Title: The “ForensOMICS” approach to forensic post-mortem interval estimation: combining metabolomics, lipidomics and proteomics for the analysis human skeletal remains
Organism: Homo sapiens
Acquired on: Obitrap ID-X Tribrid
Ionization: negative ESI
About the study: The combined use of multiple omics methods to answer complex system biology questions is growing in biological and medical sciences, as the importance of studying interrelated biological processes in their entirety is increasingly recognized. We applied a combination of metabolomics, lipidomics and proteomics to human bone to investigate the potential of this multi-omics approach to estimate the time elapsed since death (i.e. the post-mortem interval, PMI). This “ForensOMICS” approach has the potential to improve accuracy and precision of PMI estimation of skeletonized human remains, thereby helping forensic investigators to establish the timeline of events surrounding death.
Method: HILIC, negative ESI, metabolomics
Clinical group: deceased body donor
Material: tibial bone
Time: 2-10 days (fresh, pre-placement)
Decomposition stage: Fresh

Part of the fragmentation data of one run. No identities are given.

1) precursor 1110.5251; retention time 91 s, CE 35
305.757 (78), 381.076 (73), 407.356 (84), 454.125 (86), 594.698 (74), 635.398 (80), 719.390 (80), 839.823 (83), 1026.239 (85), 1089.484 (100)

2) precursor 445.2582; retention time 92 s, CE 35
68.995 (36), 112.985 (100)

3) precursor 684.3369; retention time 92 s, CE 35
100.990 (7), 106.976 (10), 112.985 (100), 231.010 (9), 242.210 (8), 298.881 (8), 353.709 (9), 369.698 (8)

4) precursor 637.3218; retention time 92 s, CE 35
112.985 (100), 209.836 (15), 238.201 (16), 337.730 (16), 446.909 (19)

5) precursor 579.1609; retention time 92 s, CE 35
112.985 (100), 133.973 (17), 192.926 (16), 243.973 (17), 271.935 (15), 391.377 (18), 483.996 (17)

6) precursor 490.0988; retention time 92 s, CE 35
68.995 (34), 88.944 (5), 112.985 (100), 457.560 (5)

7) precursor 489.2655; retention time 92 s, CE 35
68.995 (31), 112.985 (100)

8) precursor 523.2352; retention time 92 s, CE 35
99.069 (34), 106.988 (37), 112.985 (100), 125.103 (30), 137.020 (31), 235.780 (39), 257.938 (32), 268.152 (35), 514.781 (32)

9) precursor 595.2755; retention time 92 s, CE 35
112.985 (100), 147.033 (20), 270.040 (24), 303.792 (22), 370.444 (22), 417.139 (20), 441.181 (26), 519.409 (23)

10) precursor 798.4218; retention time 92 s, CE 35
112.985 (100), 166.805 (69), 173.130 (72), 203.139 (79), 212.960 (70), 230.976 (83), 376.179 (76), 390.117 (84), 532.397 (87), 791.331 (87)

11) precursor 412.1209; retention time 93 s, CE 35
68.995 (45), 112.985 (100)

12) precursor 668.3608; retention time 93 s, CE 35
112.985 (100), 288.051 (29), 346.688 (32), 521.112 (31), 654.245 (32)

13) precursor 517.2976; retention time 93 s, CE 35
74.880 (6), 82.885 (7), 88.894 (7), 96.041 (7), 112.985 (100), 242.902 (6), 288.166 (6), 315.994 (6), 374.050 (6), 469.293 (7)

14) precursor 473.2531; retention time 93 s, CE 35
68.995 (32), 79.919 (3), 112.985 (100), 299.055 (3)

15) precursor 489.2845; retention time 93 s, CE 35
68.995 (33), 112.985 (100)

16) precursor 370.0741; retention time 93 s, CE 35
68.995 (49), 112.985 (100)

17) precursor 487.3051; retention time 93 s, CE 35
68.995 (50), 106.965 (8), 112.985 (100), 112.989 (13), 115.039 (8), 137.062 (8), 268.146 (9), 309.289 (8), 383.658 (8), 400.340 (8)

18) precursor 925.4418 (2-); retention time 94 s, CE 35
173.406 (63), 406.854 (9), 431.310 (9), 646.433 (10), 821.664 (11), 856.948 (10), 861.442 (12), 879.427 (11), 925.441 (100), 1650.579 (11)

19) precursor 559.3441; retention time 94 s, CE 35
112.985 (100), 113.988 (4)

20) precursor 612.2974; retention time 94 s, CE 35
112.985 (100), 169.951 (10), 184.165 (8), 463.971 (10)

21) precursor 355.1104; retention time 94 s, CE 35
68.995 (37), 112.985 (100), 136.827 (3), 136.985 (3), 197.118 (3), 241.118 (5), 285.225 (3), 320.977 (3)

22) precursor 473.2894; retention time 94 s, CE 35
68.995 (25), 83.989 (3), 112.985 (100), 175.225 (3), 196.778 (3), 280.850 (3), 328.983 (3), 426.389 (3)

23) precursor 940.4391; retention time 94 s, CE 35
118.156 (64), 147.193 (67), 192.771 (74), 288.920 (74), 350.109 (77), 463.297 (76), 488.208 (72), 550.746 (100), 694.820 (95), 940.431 (98)

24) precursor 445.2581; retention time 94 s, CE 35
68.995 (37), 112.985 (100)

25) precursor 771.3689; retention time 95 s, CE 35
113.857 (15), 142.002 (19), 235.196 (21), 264.836 (22), 540.340 (22), 664.100 (22), 678.974 (21), 771.369 (100)

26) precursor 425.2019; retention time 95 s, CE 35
68.995 (51), 72.894 (25), 105.131 (22), 112.985 (100), 214.797 (23), 296.912 (24), 306.359 (23), 425.201 (51)

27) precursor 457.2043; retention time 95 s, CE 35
68.995 (29), 112.985 (100), 121.052 (9), 137.916 (8), 161.969 (8), 175.220 (8)

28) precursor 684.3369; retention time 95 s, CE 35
106.999 (9), 112.985 (100), 152.138 (8), 205.132 (9), 278.705 (9), 314.006 (9), 373.121 (9), 398.481 (8), 432.452 (8), 439.691 (8)

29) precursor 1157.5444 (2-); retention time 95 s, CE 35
173.402 (100), 173.411 (56), 193.123 (8), 199.956 (7), 660.625 (9), 774.406 (9), 898.289 (10), 900.127 (9), 1111.551 (18), 1741.814 (10)

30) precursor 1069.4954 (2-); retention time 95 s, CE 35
173.404 (100), 222.142 (6), 229.778 (6), 274.437 (6), 338.825 (6), 687.152 (6), 1023.466 (7), 1069.493 (19), 1221.039 (7), 1712.367 (8)

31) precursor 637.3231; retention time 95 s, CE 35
84.920 (16), 112.985 (100), 120.952 (18), 124.054 (15), 221.067 (15), 228.929 (15), 442.451 (15), 518.306 (15), 598.490 (19)

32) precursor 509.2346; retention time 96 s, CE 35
103.874 (32), 112.985 (100), 121.997 (36), 171.943 (37), 198.936 (36), 279.137 (35), 509.234 (86)

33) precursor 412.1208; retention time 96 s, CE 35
68.995 (39), 112.985 (100), 113.988 (5), 168.989 (12), 218.984 (5), 368.975 (12)

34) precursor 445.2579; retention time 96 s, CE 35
68.995 (43), 112.985 (100), 113.988 (6), 114.989 (3)

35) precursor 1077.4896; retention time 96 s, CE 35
123.024 (81), 127.137 (66), 152.104 (68), 169.870 (86), 230.956 (87), 232.803 (85), 237.171 (100)

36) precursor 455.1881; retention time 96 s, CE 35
68.961 (4), 68.995 (30), 112.985 (100), 124.845 (5), 175.226 (4), 189.113 (4), 209.808 (5), 391.231 (11), 409.244 (8)

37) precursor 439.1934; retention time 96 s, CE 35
68.995 (27), 96.959 (12), 112.985 (100), 213.245 (9), 278.935 (11), 281.004 (10), 301.257 (11), 306.771 (9), 312.360 (10)

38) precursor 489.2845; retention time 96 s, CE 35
68.995 (30), 112.985 (100), 453.208 (4)

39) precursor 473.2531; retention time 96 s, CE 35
68.995 (25), 112.985 (100), 427.227 (3), 437.212 (5)

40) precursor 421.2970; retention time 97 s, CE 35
68.995 (4), 89.024 (100), 112.985 (4), 266.985 (7), 316.981 (14), 336.988 (4), 357.281 (4)

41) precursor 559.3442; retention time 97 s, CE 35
112.985 (100), 113.988 (6), 128.098 (4), 228.123 (4), 289.363 (4), 297.130 (4), 372.772 (3), 458.395 (4), 524.243 (4), 524.282 (11)

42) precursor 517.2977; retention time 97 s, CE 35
81.974 (6), 93.948 (7), 112.985 (100), 141.111 (6), 185.081 (15), 262.958 (8), 315.817 (6), 402.735 (6), 406.747 (6), 482.236 (18)

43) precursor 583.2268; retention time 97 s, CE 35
112.985 (62), 222.124 (11), 240.939 (8), 293.125 (13), 297.155 (17), 411.197 (12), 517.240 (100), 537.244 (13), 547.250 (97), 583.229 (13)

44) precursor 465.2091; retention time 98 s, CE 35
68.995 (41), 88.922 (20), 89.024 (62), 112.985 (100), 133.050 (42), 146.989 (24), 229.088 (22), 410.366 (23), 441.835 (28), 465.209 (27)

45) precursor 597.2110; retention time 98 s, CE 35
105.930 (9), 112.985 (100), 125.870 (8), 551.293 (21)

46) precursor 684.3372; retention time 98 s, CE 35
106.916 (8), 112.985 (100), 216.208 (9), 304.818 (10), 624.437 (9), 638.327 (15)

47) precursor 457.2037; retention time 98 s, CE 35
68.995 (28), 70.086 (5), 72.921 (5), 91.073 (4), 112.985 (100), 241.129 (7), 411.197 (15), 411.231 (6), 416.180 (5), 421.217 (7)

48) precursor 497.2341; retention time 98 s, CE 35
112.985 (100), 127.051 (12), 153.066 (15), 168.957 (11), 169.103 (10), 197.210 (11), 235.192 (9), 407.204 (12), 451.229 (63), 453.208 (14)

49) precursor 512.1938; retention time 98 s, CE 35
112.985 (100), 152.046 (6), 218.069 (7), 415.938 (7), 456.731 (7), 466.242 (30), 505.335 (6), 509.469 (6)

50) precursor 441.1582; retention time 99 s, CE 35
68.995 (27), 112.985 (100), 395.204 (8)

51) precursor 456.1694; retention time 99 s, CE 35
68.995 (22), 74.976 (5), 86.897 (4), 112.985 (100), 153.066 (6), 223.118 (5), 366.177 (6), 410.203 (24), 410.242 (8)

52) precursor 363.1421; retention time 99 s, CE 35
118.992 (32), 168.989 (90), 297.155 (5), 318.978 (100), 327.166 (5)

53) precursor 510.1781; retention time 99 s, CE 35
111.883 (6), 112.985 (100), 170.046 (6), 242.971 (6), 415.274 (6), 464.223 (20)

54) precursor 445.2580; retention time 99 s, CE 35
68.995 (38), 112.985 (100), 380.975 (13)

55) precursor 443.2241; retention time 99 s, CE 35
68.995 (36), 112.985 (100), 397.174 (4), 397.220 (8)

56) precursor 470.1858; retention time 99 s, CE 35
68.995 (21), 112.985 (100), 137.023 (11), 168.893 (9), 216.972 (10), 226.155 (18), 238.870 (9), 348.168 (10), 380.192 (10), 424.218 (80)

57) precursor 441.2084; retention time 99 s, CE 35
68.995 (35), 112.985 (100), 395.203 (7)

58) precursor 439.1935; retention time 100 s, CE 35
68.995 (29), 96.959 (20), 107.007 (9), 112.985 (100), 131.936 (9), 221.154 (10), 236.192 (10), 241.130 (8), 393.179 (9), 439.196 (13)

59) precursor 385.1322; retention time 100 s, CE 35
68.995 (53), 106.965 (8), 112.985 (100), 153.066 (9), 171.102 (9), 186.152 (8), 189.998 (8), 207.138 (9), 339.166 (48)

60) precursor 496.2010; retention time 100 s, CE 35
69.021 (11), 84.009 (10), 99.900 (10), 112.985 (100), 120.110 (12), 164.071 (27), 226.752 (10), 240.955 (10), 311.222 (20), 452.227 (14)

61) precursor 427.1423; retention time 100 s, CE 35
68.995 (37), 75.909 (8), 112.985 (100), 283.177 (10), 332.232 (7), 342.979 (16), 381.213 (13), 406.958 (8)

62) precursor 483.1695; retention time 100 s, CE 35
68.995 (38), 74.881 (11), 80.968 (12), 112.985 (100), 139.930 (12), 169.085 (15), 189.112 (13), 349.429 (12), 437.214 (80), 437.248 (26)

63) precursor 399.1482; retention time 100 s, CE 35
68.995 (25), 106.974 (8), 112.985 (100), 125.136 (8), 171.113 (9), 179.046 (8), 303.985 (18), 353.180 (22), 353.202 (13)

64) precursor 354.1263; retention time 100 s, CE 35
68.995 (47), 82.979 (5), 112.985 (100), 125.096 (12), 169.086 (12), 184.061 (6), 249.982 (9), 251.755 (5), 268.911 (5), 309.205 (7)

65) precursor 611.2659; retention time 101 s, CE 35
99.020 (40), 112.985 (100), 115.920 (41), 153.066 (40), 185.080 (40), 222.007 (41), 386.900 (40), 533.234 (57), 565.269 (83), 565.315 (75)

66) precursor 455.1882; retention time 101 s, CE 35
68.995 (22), 112.985 (100), 127.051 (17), 145.087 (12), 218.851 (10), 242.073 (12), 315.871 (10), 350.966 (10), 351.125 (11), 409.219 (62)

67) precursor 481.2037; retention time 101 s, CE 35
112.985 (71), 125.096 (35), 151.025 (70), 169.086 (45), 295.175 (32), 311.220 (47), 366.050 (31), 435.201 (54), 435.234 (100), 481.204 (39)

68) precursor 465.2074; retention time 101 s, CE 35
68.995 (68), 69.073 (33), 112.985 (100), 169.086 (52), 268.778 (45), 329.232 (36), 351.410 (40), 397.122 (38), 419.206 (70), 465.209 (42)

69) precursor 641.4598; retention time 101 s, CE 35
106.994 (15), 145.086 (15), 159.853 (14), 171.101 (22), 291.195 (21), 309.206 (39), 311.221 (28), 329.232 (100), 368.977 (26), 595.315 (37)

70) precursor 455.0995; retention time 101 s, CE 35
68.995 (21), 112.985 (100), 145.086 (13), 153.066 (12), 238.156 (12), 268.815 (12), 310.048 (12), 391.234 (26), 409.218 (53), 410.997 (13)

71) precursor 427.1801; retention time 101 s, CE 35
68.995 (33), 112.985 (100), 175.160 (14), 240.135 (15), 311.144 (14), 342.977 (15), 357.164 (14), 381.175 (20), 381.213 (63), 415.811 (14)

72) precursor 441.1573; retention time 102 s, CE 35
67.994 (12), 68.995 (33), 79.888 (10), 112.985 (100), 141.145 (12), 151.112 (13), 151.160 (11), 224.063 (11), 228.846 (12), 395.203 (23)

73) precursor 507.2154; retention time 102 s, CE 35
72.059 (50), 89.870 (44), 175.097 (53), 287.802 (53), 318.978 (100), 392.975 (86), 450.936 (50), 461.252 (96), 469.279 (64), 471.233 (71)

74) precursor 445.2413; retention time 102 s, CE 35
68.995 (12), 100.933 (9), 112.985 (39), 115.920 (10), 118.992 (14), 168.989 (6), 380.975 (100), 399.203 (11), 399.237 (22), 415.198 (11)

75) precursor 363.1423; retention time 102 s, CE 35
61.988 (13), 118.992 (32), 127.051 (3), 168.988 (92), 297.155 (7), 299.172 (4), 318.978 (100), 327.166 (13), 327.201 (7)

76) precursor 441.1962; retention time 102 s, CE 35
68.995 (36), 112.985 (100), 128.062 (13), 153.065 (23), 156.049 (14), 295.083 (12), 314.348 (13), 393.190 (14), 395.206 (27), 423.479 (15)

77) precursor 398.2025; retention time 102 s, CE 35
112.985 (37), 139.050 (45), 155.082 (20), 187.131 (17), 210.137 (16), 303.986 (54), 319.010 (35), 321.155 (88), 353.181 (100), 353.218 (85)

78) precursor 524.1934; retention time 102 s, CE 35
112.985 (65), 125.156 (47), 153.066 (61), 214.177 (56), 261.829 (49), 264.029 (56), 283.108 (65), 360.089 (53), 393.977 (100)

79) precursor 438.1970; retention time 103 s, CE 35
70.885 (82), 70.939 (78), 96.960 (100), 161.117 (79), 297.700 (84), 363.958 (81), 393.174 (99), 393.220 (98)

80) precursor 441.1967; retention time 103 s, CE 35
77.027 (29), 107.021 (31), 110.877 (32), 112.985 (30), 325.679 (26), 365.143 (38), 365.181 (68), 397.222 (100), 400.741 (27), 407.205 (35)

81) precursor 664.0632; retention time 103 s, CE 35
184.039 (2), 295.301 (1), 318.978 (2), 357.003 (2), 484.031 (1), 541.041 (2), 618.068 (4), 634.066 (1), 650.058 (2), 664.063 (100)

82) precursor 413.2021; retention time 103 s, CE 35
112.985 (4), 118.992 (8), 168.989 (100), 218.985 (22), 367.197 (8), 367.234 (3), 368.975 (89)

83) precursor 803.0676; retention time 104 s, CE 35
102.873 (2), 115.076 (2), 120.053 (1), 154.950 (2), 406.076 (2), 459.487 (2), 627.942 (3), 756.068 (5), 792.472 (3), 803.068 (100)

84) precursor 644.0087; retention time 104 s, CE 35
147.824 (1), 236.128 (1), 293.211 (1), 306.342 (1), 311.221 (8), 329.232 (1), 458.952 (2), 644.009 (100)

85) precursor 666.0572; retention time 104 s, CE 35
184.039 (2), 221.060 (1), 249.054 (1), 358.999 (2), 515.043 (1), 543.038 (1), 620.065 (5), 636.060 (2), 652.055 (1), 666.057 (100)

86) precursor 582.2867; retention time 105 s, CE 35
112.985 (56), 174.955 (40), 297.152 (84), 311.167 (100), 311.221 (32), 379.154 (29), 493.277 (35), 537.266 (28), 537.302 (60), 537.341 (44)

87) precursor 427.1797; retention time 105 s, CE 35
92.939 (14), 112.985 (38), 139.051 (28), 150.044 (12), 153.066 (17), 238.048 (15), 321.155 (21), 349.149 (18), 349.187 (50), 381.213 (100)

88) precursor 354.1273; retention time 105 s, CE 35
110.023 (34), 112.985 (100), 137.096 (25), 149.055 (31), 249.983 (35)

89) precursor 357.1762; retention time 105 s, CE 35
112.985 (9), 171.102 (15), 197.117 (6), 211.133 (7), 212.103 (6), 269.160 (6), 293.211 (26), 311.171 (59), 311.221 (100), 313.236 (9)

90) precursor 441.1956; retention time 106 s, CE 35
106.963 (29), 112.985 (100), 129.103 (38), 139.050 (35), 167.082 (32), 254.150 (33), 311.167 (29), 363.203 (74), 395.229 (85), 395.268 (38)

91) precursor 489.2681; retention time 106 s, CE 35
80.965 (54), 112.985 (100), 137.178 (42), 148.042 (44), 155.057 (39), 158.975 (41), 197.092 (49), 289.905 (44), 383.228 (49), 421.225 (90)

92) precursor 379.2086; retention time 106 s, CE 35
174.955 (7), 183.011 (8), 311.167 (100), 311.221 (10), 379.208 (4)

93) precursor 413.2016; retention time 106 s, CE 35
112.985 (16), 168.988 (100), 218.985 (26), 277.183 (12), 323.171 (8), 335.172 (18), 339.238 (12), 367.196 (23), 367.233 (77), 368.975 (76)

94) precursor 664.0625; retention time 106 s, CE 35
184.039 (3), 265.146 (2), 297.151 (2), 311.167 (2), 314.931 (1), 339.405 (1), 404.199 (2), 618.071 (4), 634.065 (2), 664.063 (100)

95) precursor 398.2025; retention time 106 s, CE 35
83.004 (17), 112.985 (27), 169.097 (18), 171.102 (16), 172.109 (18), 177.156 (18), 200.139 (21), 352.198 (100), 353.823 (18), 398.204 (31)

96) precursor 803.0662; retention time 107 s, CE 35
303.939 (6), 311.167 (20), 379.154 (9), 458.278 (5), 506.990 (6), 633.585 (5), 650.936 (6), 655.748 (6), 756.066 (9), 803.067 (100)

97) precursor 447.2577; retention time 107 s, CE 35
112.985 (4), 174.955 (10), 242.942 (3), 311.167 (100), 311.222 (4), 341.181 (4), 379.154 (11), 379.208 (4)

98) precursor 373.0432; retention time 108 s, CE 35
127.050 (17), 151.087 (11), 297.155 (38), 297.192 (9), 299.208 (12), 309.192 (16), 327.166 (57), 327.202 (100), 327.239 (31), 357.012 (21)

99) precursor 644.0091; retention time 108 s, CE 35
171.045 (1), 267.020 (1), 293.210 (1), 311.167 (14), 311.222 (2), 312.170 (2), 313.164 (1), 458.949 (2), 565.334 (1), 644.009 (100)

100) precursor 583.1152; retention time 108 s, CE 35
112.985 (12), 174.955 (13), 242.942 (5), 297.152 (7), 311.167 (100), 311.188 (3), 312.170 (7), 325.183 (5), 379.154 (29), 537.339 (4)
